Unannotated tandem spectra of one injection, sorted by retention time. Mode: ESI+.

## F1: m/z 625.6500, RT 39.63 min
(608.510 5)
(607.442 13)
(569.323 4)
(519.287 3)
(501.359 2)
(341.377 3)
(339.247 28)
(314.342 51)
(313.335 100)
(312.338 51)
(269.241 3)

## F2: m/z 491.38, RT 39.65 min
(474.501 7)
(473.436 100)
(455.414 10)
(445.541 5)
(435.233 10)
(434.375 2)
(433.470 11)
(431.275 9)
(417.357 2)
(403.259 3)
(389.404 4)
(379.302 5)
(365.451 2)
(349.409 3)
(270.285 2)
(233.237 2)
(165.209 5)
(151.092 3)
(137.152 3)
(123.058 6)
(109.081 3)

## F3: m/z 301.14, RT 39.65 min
(301.140 100)
(282.315 1)
(245.077 1)
(240.232 1)
(140.143 1)
(124.000 1)

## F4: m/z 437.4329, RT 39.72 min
(419.393 100)
(401.433 61)
(381.283 36)
(377.415 14)
(375.365 9)
(317.386 9)
(277.302 18)
(275.236 17)
(233.238 20)
(221.275 9)
(207.186 19)
(193.182 56)
(191.181 29)
(179.176 32)
(165.131 42)
(153.160 26)
(151.135 95)
(149.138 11)
(139.144 26)
(138.146 29)
(137.126 47)
(127.082 11)
(125.088 44)
(123.107 61)
(111.122 40)
(109.116 69)
(97.129 30)
(95.103 29)

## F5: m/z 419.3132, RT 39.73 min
(402.378 6)
(401.376 21)
(363.255 5)
(362.448 2)
(361.349 4)
(307.272 3)
(293.141 28)
(289.113 10)
(279.130 4)
(275.061 100)
(261.196 11)
(181.032 4)
(167.138 3)
(149.007 20)
(141.138 9)
(127.080 66)
(113.086 8)
(85.110 21)
(71.045 8)

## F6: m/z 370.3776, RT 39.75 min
(355.137 4)
(353.286 9)
(352.365 100)
(342.412 14)
(340.313 2)
(325.271 6)
(314.301 7)
(300.344 10)

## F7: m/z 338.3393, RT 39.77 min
(321.328 100)
(320.349 3)
(303.349 50)
(282.274 4)
(268.286 5)
(254.268 7)
(240.290 5)
(226.270 5)
(212.232 6)
(198.137 4)
(191.210 2)
(184.187 2)
(177.212 2)
(170.208 2)
(109.148 2)
(97.085 2)
(81.073 2)

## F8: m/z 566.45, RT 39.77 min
(566.451 100)
(184.073 12)
(124.999 2)
(104.106 94)

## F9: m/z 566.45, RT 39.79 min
(549.539 49)
(548.597 100)
(547.922 14)
(536.420 5)
(531.484 13)
(530.753 8)
(521.641 17)
(520.570 7)
(519.619 4)
(511.330 10)
(510.353 12)
(509.338 3)
(508.622 19)
(507.594 13)
(506.585 6)
(505.482 4)
(503.342 13)
(492.651 4)
(489.478 6)
(478.534 5)
(422.322 3)
(406.434 3)
(378.893 3)
(352.236 4)
(351.043 3)
(281.322 4)
(227.182 3)
(184.088 6)

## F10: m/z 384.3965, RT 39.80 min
(366.371 99)
(354.374 2)
(338.376 13)
(328.356 15)
(323.329 100)
(310.309 41)
(212.199 2)
(193.829 2)
(168.961 2)

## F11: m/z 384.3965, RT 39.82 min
(384.394 22)
(367.349 11)
(366.398 100)
(328.398 4)
(323.369 29)

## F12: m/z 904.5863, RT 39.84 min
(887.779 62)
(886.777 59)
(872.855 14)
(869.650 13)
(861.096 18)
(845.704 24)
(841.893 15)
(819.572 22)
(818.785 10)
(817.881 46)
(814.589 12)
(813.679 100)
(812.654 40)
(811.870 9)
(805.774 13)
(792.785 11)
(791.580 9)
(752.007 8)
(745.603 9)
(674.000 10)
(661.679 13)
(643.569 9)
(627.604 16)
(622.472 9)
(603.699 9)
(578.506 9)
(447.106 9)
(309.151 10)

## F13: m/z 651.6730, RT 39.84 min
(605.337 4)
(595.316 37)
(549.273 6)
(539.253 100)
(511.222 3)
(493.212 4)
(483.191 14)
(363.170 2)
(326.341 3)
(95.085 3)

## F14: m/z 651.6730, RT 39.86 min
(605.365 7)
(596.335 15)
(595.342 58)
(539.287 5)
(326.332 100)

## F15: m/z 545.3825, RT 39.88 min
(528.443 18)
(527.492 100)
(526.634 8)
(513.535 3)
(510.611 5)
(509.511 6)
(502.397 7)
(501.272 6)
(500.368 98)
(499.418 16)
(489.188 75)
(487.486 10)
(485.441 10)
(482.574 7)
(475.503 3)
(472.850 3)
(471.408 4)
(461.456 4)
(443.524 3)
(433.400 7)
(431.774 3)
(417.433 3)
(415.381 3)
(405.417 4)
(403.475 3)
(387.457 4)
(307.191 4)
(283.124 3)

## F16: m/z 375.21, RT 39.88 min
(375.207 100)
(319.144 95)
(263.082 30)
(123.116 2)
(109.101 3)

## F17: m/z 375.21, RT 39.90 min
(358.432 4)
(357.343 15)
(320.139 11)
(319.152 100)
(293.261 2)
(263.280 6)
(249.252 3)
(207.228 3)
(151.159 3)
(137.120 3)

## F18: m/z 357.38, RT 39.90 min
(339.344 71)
(338.381 13)
(329.251 9)
(327.343 49)
(301.327 21)
(282.323 10)
(232.168 33)
(203.139 56)
(171.112 100)
(164.136 9)
(138.917 10)
(135.973 9)

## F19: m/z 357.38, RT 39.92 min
(340.402 13)
(329.410 5)
(327.375 11)
(325.196 8)
(313.728 5)
(312.335 100)
(302.369 9)
(299.330 6)
(297.191 13)
(294.327 4)
(285.024 4)
(283.298 7)
(273.322 8)
(267.166 4)
(261.324 4)
(245.248 8)
(232.215 5)
(228.140 5)
(203.123 27)
(191.110 4)
(190.203 5)
(189.193 9)
(187.145 3)
(177.207 3)
(171.205 25)
(140.185 6)
(124.168 3)
(71.046 3)

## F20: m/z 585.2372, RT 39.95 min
(568.151 100)
(566.509 4)
(538.558 2)
(339.993 12)
(211.175 24)

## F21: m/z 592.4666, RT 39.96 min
(592.468 63)
(184.073 22)
(124.999 4)
(104.106 100)

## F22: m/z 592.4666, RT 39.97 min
(584.080 4)
(575.395 28)
(574.534 100)
(573.551 21)
(560.408 3)
(557.606 6)
(556.677 3)
(547.630 7)
(546.628 6)
(536.336 52)
(535.427 7)
(534.667 6)
(533.460 26)
(532.588 18)
(531.436 15)
(519.596 3)
(518.556 4)
(515.464 13)
(492.588 7)
(491.459 5)
(479.322 5)
(473.506 6)
(417.979 3)
(326.380 4)
(265.195 4)
(251.216 4)
(228.269 3)
(184.044 31)

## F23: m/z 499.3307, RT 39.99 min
(499.331 16)
(443.269 100)
(387.206 19)

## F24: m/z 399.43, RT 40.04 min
(381.384 8)
(381.315 8)
(381.237 5)
(371.068 15)
(369.391 24)
(353.359 9)
(339.344 54)
(305.058 7)
(299.309 6)
(299.161 20)
(297.331 12)
(281.302 17)
(273.220 13)
(231.173 100)
(224.967 4)
(203.141 6)
(199.072 51)
(189.127 8)
(175.110 13)
(161.094 5)
(149.060 7)
(143.009 6)
(129.054 12)
(114.091 11)
(111.044 14)
(101.059 5)
(97.100 4)
(95.085 7)

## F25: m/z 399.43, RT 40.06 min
(382.388 12)
(381.439 46)
(371.369 3)
(369.455 9)
(363.392 2)
(357.357 4)
(355.265 3)
(354.375 4)
(353.380 16)
(343.219 9)
(341.341 5)
(329.332 4)
(325.255 4)
(315.347 3)
(311.356 4)
(303.267 3)
(300.255 6)
(299.143 100)
(273.218 18)
(255.193 16)
(231.176 89)
(205.188 2)
(203.226 3)
(201.116 4)
(199.135 12)
(161.123 2)
(129.046 3)
(111.115 3)

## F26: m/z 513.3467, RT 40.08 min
(513.347 12)
(457.284 100)
(401.222 21)

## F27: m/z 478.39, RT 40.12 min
(461.337 8)
(460.441 16)
(433.320 100)
(423.234 3)

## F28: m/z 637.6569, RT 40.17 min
(629.358 6)
(620.616 4)
(619.574 11)
(582.287 16)
(581.304 98)
(579.599 4)
(563.451 5)
(525.284 3)
(515.404 4)
(459.420 5)
(458.311 3)
(398.202 2)
(326.352 100)
(312.356 19)

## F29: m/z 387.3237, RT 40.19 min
(370.359 2)
(369.268 6)
(331.256 9)
(243.169 6)
(219.130 9)
(217.143 3)
(201.144 100)
(187.204 2)
(173.129 10)

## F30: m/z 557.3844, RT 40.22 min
(501.311 15)
(445.248 100)
(427.236 4)
(403.206 2)
(389.186 44)
(371.177 3)
(363.171 3)
(333.124 7)
(295.145 11)
(239.083 9)
(137.097 2)
(123.080 3)
(95.085 2)

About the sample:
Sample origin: Homo sapiens
Mass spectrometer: LTQ Orbitrap Velos
Time: 48 h
Method: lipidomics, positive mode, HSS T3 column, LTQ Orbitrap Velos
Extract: MPLEx chloroform phase (lipids)
Material: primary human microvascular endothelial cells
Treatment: mock infection
Study: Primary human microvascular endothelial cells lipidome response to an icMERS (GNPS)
